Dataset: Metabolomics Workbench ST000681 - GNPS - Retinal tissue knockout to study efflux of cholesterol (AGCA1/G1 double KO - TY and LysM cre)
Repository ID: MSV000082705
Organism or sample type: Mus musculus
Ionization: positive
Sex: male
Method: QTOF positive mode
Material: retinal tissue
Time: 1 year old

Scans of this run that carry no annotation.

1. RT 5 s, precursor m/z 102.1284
strong (>30%): 60.0442
medium (5-30%): 60.0800
weak (<5%): 58.0669

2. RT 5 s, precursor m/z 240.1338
strong (>30%): 127.0886 149.0202
medium (5-30%): 140.0783 176.0233 176.0364 177.1111 180.9788 181.0453 181.1811 193.9997 198.9833 217.0989 217.1140 217.1743
weak (<5%): 133.9796 217.1310

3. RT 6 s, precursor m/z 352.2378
strong (>30%): 301.1414 335.1319
medium (5-30%): 74.0993 87.0438 149.0251 279.0930 337.1240 337.2119
weak (<5%): 101.0610 219.0600 335.2017 335.2234

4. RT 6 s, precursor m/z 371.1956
strong (>30%): 59.0633 301.1379 335.1192 366.2590
medium (5-30%): 149.0184 241.1155 279.0909 337.2166 352.2053 352.2346 352.2775 366.1909 366.2266
weak (<5%): 129.0576 335.1539 335.2883 352.2601 366.1348

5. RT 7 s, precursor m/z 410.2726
strong (>30%): 149.0226 301.1407
medium (5-30%): 132.1378 167.0321 309.1500 335.1208 335.1552 337.2077 352.2310 366.2595 371.1859 391.2808 391.3039
weak (<5%): 59.0502 279.0916 279.1582 352.3438

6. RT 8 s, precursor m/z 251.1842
strong (>30%): 59.0490 149.0154
medium (5-30%): 121.0238 149.0515 177.0460 205.1105 233.1035
weak (<5%): 117.0841 128.9418 168.0598 168.1001 175.1234 209.0954

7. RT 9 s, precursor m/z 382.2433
strong (>30%): 231.1599 251.1849 382.2435
medium (5-30%): 57.0374 59.0521 87.0460 102.1292 115.0755 149.0235 173.1167 175.1341 191.1257 203.1298 233.1198 251.0434 251.0878 251.1227 271.1911 289.2026 296.9635 305.2037 337.2227 347.2448 365.2094 365.2551
weak (<5%): 131.0674 251.1370 347.2038

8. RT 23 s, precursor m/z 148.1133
strong (>30%): 60.0804 130.0980
medium (5-30%): 58.0632 58.0755 60.9580 89.0347 104.0857 132.1648
weak (<5%): 59.0763

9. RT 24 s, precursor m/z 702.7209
strong (>30%): 218.9419 234.9160 300.9460 316.9204 398.9215 480.9258 496.9039 578.8990 676.8791
medium (5-30%): 136.9405 284.8044 292.8781 294.8779 308.8476 310.8458 332.8935 382.9459 408.8275 414.9006 480.7571 506.8003 512.8729 562.9316 578.7357 604.7830
weak (<5%): 488.8411 522.8956 594.8821

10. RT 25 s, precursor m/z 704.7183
strong (>30%): 234.9163 292.8775 308.8491 310.8480 316.9199 332.8941 480.9283 496.9003 578.9037 604.7769 676.8781
medium (5-30%): 136.9413 218.9423 268.8343 270.8263 294.8741 300.9489 398.9268 448.8145 480.7511 506.8027 522.7456 546.7908 604.9123 606.7393 606.7812 702.7236 702.7577

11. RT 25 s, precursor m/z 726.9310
strong (>30%): 218.9436 234.9175 292.8741 294.8729 300.9493 308.8509 310.8449 316.9176 332.8954 334.8928 448.8117 464.9541 480.9252 496.9018 530.8393 578.9010 604.7778 606.7736 676.8781 702.9011 704.7327 726.9227
medium (5-30%): 136.9401 268.8311 398.9269 546.7861 628.8214 702.7430

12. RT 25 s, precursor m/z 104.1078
strong (>30%): 58.0685 60.0836 104.1083
weak (<5%): 59.0771

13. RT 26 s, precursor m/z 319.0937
strong (>30%): 317.1159 319.0959
medium (5-30%): 136.9406 138.9385 218.9438 220.9406 234.9185 316.9205
weak (<5%): 236.9147 274.9123 295.0131 301.1434 311.1255

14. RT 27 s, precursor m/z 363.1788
strong (>30%): 234.9174 319.0920 363.1771
medium (5-30%): 136.9416 166.9491 317.1161 332.8951 333.1609
weak (<5%): 218.9408 333.1266

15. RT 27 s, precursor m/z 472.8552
strong (>30%): 218.9438 234.9172 316.9181
medium (5-30%): 112.8956 136.9406 292.8757 300.9485 317.1137 319.0958 332.8921 363.1183 363.1804 398.9271 399.1398 399.1689 399.1951 414.8992 415.1693 415.1982
weak (<5%): 333.1146 375.0774 415.0674 415.1233

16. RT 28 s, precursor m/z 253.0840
strong (>30%): 136.9392
medium (5-30%): 119.0870 135.0817 218.9436
weak (<5%): 133.0626 218.9850 219.1736

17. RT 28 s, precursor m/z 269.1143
strong (>30%): 135.0802 136.9394 218.9428 253.0825 253.1194 269.1158
medium (5-30%): 112.8945 119.0843 123.1225 133.0613 136.0592 137.0476 137.0611 137.0937 144.1583 152.0825 186.9964 195.1030 196.1018 203.1371 218.9846 219.1043 219.1718 251.1656 251.2025 252.1822 253.0537 253.1743

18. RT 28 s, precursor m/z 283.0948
strong (>30%): 135.0800 281.1338 283.0926
medium (5-30%): 119.0499 147.0631 149.0211 150.0260 151.0285 218.9424 253.0803 253.1100 269.0828 269.1179 269.1646
weak (<5%): 133.0641 186.9928 207.0899 253.1671 281.0801

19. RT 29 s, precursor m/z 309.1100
strong (>30%): 112.8951 281.1383 283.1308 289.1434 309.1079
medium (5-30%): 136.9371 144.9254 210.8719 235.0882 253.1203 253.1452 269.0779 269.1214 281.1146 281.1730 283.0670 283.0878 283.1546 283.1909 289.0811 289.0952 289.1163 289.1939
weak (<5%): 167.0948 179.1114 206.9748 227.0652 288.2388

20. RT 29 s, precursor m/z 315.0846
strong (>30%): 59.0629 289.1410 309.1106 309.1441 315.0871
medium (5-30%): 136.9389 233.0421 281.1211 281.1406 283.0983 283.1295 283.1521 283.1913 289.0864 289.1637 308.8481 309.1719
weak (<5%): 138.9371 209.0063 210.8769 221.1135 226.9830 227.1163 253.1095 265.1739 269.1114 309.0392 309.0640

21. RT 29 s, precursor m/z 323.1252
strong (>30%): 309.1407 315.0867 315.1772
medium (5-30%): 262.9785 281.1238 283.0937 283.1246 289.0242 289.1445 309.0751 309.1092 309.1634 309.2104 315.1296
weak (<5%): 59.0642 136.9360 138.9504 203.1359 237.1799 241.0827 266.1422 269.0907 281.1388 289.2683

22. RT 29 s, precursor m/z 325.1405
strong (>30%): 315.0844 323.1272 325.1428
medium (5-30%): 160.8996 251.1308 265.1324 283.0927 283.1161 289.1414 309.1168 309.1454 309.1931 315.1222 315.1512 315.1788 323.1627 323.1825
weak (<5%): 163.0697 178.8715 195.1010 262.9822 263.0618 269.1075 279.1186 281.1429 283.1401 315.2570 323.2158

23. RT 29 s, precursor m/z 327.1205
strong (>30%): 323.1273 325.1422 327.1227
medium (5-30%): 160.9028 226.9884 283.0898 289.1466 309.1080 309.1396 309.1584 315.0849 315.1225 315.1767 323.1593 325.0974 325.2465
weak (<5%): 163.0714 195.1006 229.1419 233.0793 237.1211 253.0869 307.1564 315.1506 323.0945

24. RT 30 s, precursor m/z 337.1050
strong (>30%): 59.0636 315.0853 325.1417 327.1227 327.1541 337.1013
medium (5-30%): 136.9417 229.1492 238.9200 239.0683 255.0968 283.1281 289.1273 309.1001 309.1193 309.1481 309.2073 315.1607 315.1910 323.0905 323.1243 323.1465 323.1729 325.1031 327.0121 327.0782
weak (<5%): 283.0922 325.2343

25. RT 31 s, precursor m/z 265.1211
strong (>30%): 261.1107
medium (5-30%): 133.0642 135.0803 149.0239 226.1505 244.1988 251.1036 251.1241 251.1599 265.1179
weak (<5%): 55.0611 194.1237 233.1475 233.1685 261.0684 261.1832

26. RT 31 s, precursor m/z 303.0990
strong (>30%): 261.1093 303.1003
medium (5-30%): 59.0660 133.0651 135.0827 136.9405 138.9387 149.0212 151.0773 151.1128 213.1529 251.1028 251.1205 251.1651 261.0583 265.0856 265.1293 265.1805
weak (<5%): 131.0695 179.1101 189.1720 221.0387 226.1517 230.1416 248.0754 254.1716 261.1644 268.1961

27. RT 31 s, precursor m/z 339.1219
strong (>30%): 261.1092 303.1170 329.1382 329.1932
medium (5-30%): 59.0635 129.0523 135.0798 147.0650 176.9892 251.1022 251.1324 251.1663 257.1547 261.1542 265.0974 265.1239 265.1740 265.1841 278.9560 286.1990 302.9003 303.1479 303.1880 303.2096 329.0178 329.1656 329.2496 329.3283

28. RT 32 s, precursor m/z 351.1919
strong (>30%): 261.1121 303.0978 303.1252 329.1353 339.1252 339.1583
medium (5-30%): 136.9445 147.0667 209.0587 212.0435 251.1003 253.1851 265.1177 265.1399 265.1761 269.1099 278.9554 303.0501 303.1672 303.2222 312.1933 328.9956 329.1687 329.1905 329.2123 329.2492 339.0788 339.2163

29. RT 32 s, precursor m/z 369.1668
strong (>30%): 261.1128 339.1258 339.1547 351.1004 351.1804 369.1671
medium (5-30%): 209.0550 251.1203 261.1654 265.0470 265.1367 269.1092 278.9529 286.2143 287.1320 303.0963 303.1173 303.1426 329.1184 329.1391 329.1738 329.1928 329.2853 339.0813 339.1766 339.2059 351.1335 351.2244

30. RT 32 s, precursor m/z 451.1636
strong (>30%): 387.1807
medium (5-30%): 267.1236 339.1626 351.0984 351.1859 369.1673 369.2138 385.1599 385.2020 387.2734 451.1631
weak (<5%): 261.1100 303.1138 329.1964 331.1375 351.2099 369.1247 395.0932

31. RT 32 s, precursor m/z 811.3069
strong (>30%): 387.1787 425.1368
medium (5-30%): 331.1323 351.2039 369.1803 385.1639 451.1609 453.1642 811.3029
weak (<5%): 267.1240 303.1299 339.1931 351.1048 385.2727 395.0967 451.2519

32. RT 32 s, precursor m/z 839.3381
strong (>30%): 425.1365 453.1678
medium (5-30%): 839.3412

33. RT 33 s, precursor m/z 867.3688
strong (>30%): 453.1671 867.3710
medium (5-30%): 451.7303 454.0577 454.3946 454.7222 454.8824 455.0636
weak (<5%): 454.2529

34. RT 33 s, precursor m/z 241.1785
strong (>30%): 163.0753
medium (5-30%): 98.9750 133.0992 137.1364 140.0043 158.0098 163.1499 223.1640 239.1343 239.1657 241.1797
weak (<5%): 81.0697 119.0878 135.1134 147.1171 152.0757 177.0439 177.1597 180.9748 181.0245 191.1373 195.0174 198.9918 200.0620 222.1561

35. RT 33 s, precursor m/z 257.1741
strong (>30%): 163.0759 164.0801 241.1745
medium (5-30%): 59.0516 69.0720 106.0369 119.0823 131.0834 158.0123 161.0963 163.1154 163.1459 165.0869 165.1281 169.0796 173.1270 179.1418 195.0223 198.9864 203.1753 214.9582 221.1894 223.1280 239.1380 239.1695 241.1287 241.2010 257.1742

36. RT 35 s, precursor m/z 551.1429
strong (>30%): 437.1934 453.1671
medium (5-30%): 551.1440
weak (<5%): 515.3159

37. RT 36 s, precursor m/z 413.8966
strong (>30%): 397.2037
medium (5-30%): 119.0847 133.0648 135.0778 149.0208 150.0316 263.1321 277.2152 279.1207 295.1202 295.1601 295.1882 297.1368 297.1614 297.2083
weak (<5%): 150.0221 153.0569 297.1773 297.2368 379.2529 397.2943

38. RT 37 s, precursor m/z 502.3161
strong (>30%): 88.1130 473.2657 502.3168
medium (5-30%): 488.3020
weak (<5%): 415.2149

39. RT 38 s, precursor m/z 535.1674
strong (>30%): 453.1649 502.3156 516.3317
medium (5-30%): 473.2650 535.1666
weak (<5%): 437.1885 488.2960

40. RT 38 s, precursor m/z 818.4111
strong (>30%): 415.2113 432.2401 453.1678 502.3167
medium (5-30%): 119.0854 281.1396 387.1852 404.2102 473.2625 516.3309 535.1628 818.4147
weak (<5%): 135.0802 535.3409

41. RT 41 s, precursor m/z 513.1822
strong (>30%): 513.1798
medium (5-30%): 379.1055 453.1626 471.1702
weak (<5%): 99.0929 124.9909 143.0015 161.0133 185.0126 203.0237 209.0463 233.0484 235.0627 245.0404 251.0598 253.0743 259.0648 265.0753 269.0708 277.0762 293.0765 295.0849 307.0865 319.0863 337.0956 437.1933 455.1709 489.1830

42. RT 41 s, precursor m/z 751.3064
strong (>30%): 437.1946 513.1802
medium (5-30%): 337.1051 453.1660 471.1689 751.3145

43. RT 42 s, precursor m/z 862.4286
strong (>30%): 437.1940
medium (5-30%): 297.1342 337.1059 415.2104 431.2068 432.2391 448.2350 453.1662 513.1835 751.3094 862.4411
weak (<5%): 119.0852

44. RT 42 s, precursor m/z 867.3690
strong (>30%): 453.1673 867.3730
medium (5-30%): 451.7306 454.0583 454.2542 454.3955 454.7228 454.8831 455.0638

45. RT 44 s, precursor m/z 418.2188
strong (>30%): 119.0857 120.0894 149.0596 418.2172
medium (5-30%): 121.0922 315.1235 332.1506
weak (<5%): 135.0807 136.0856

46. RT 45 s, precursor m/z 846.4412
strong (>30%): 415.2122 432.2390 846.4442
medium (5-30%): 119.0862 281.1395
weak (<5%): 135.0809 397.2024

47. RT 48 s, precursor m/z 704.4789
strong (>30%): 290.2694 451.1610 474.2699 493.2090
medium (5-30%): 331.1297 377.0933 387.1904 395.1027 415.2124 433.1544 510.2422

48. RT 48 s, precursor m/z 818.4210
strong (>30%): 387.1933 404.2191 415.2115 818.4158
medium (5-30%): 119.0860 290.2687 331.1310 432.2352 451.1658 474.2739 493.2115
weak (<5%): 281.1380 395.1052

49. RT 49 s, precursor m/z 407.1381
strong (>30%): 175.0153 313.1212 314.1244 331.1307 369.1837 370.1882 387.1904 407.1401
medium (5-30%): 227.0479 257.0560 275.0697
weak (<5%): 231.0779 386.2063 387.2695

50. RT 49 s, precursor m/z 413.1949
strong (>30%): 133.0656 279.1222 313.1222 314.1239 331.1302 369.1852 370.1875 387.1952 407.1382 407.1766 413.2009
medium (5-30%): 115.0767 119.0857 175.0164 231.0780 263.1306 275.0700 386.2180 387.2535 395.1793 407.2216 407.2599 407.2869
weak (<5%): 111.0426 129.0548 249.1860 257.0580 334.1447

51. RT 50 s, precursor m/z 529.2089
strong (>30%): 453.1673 473.1460
medium (5-30%): 409.1737 487.2816 529.2104
weak (<5%): 487.1694
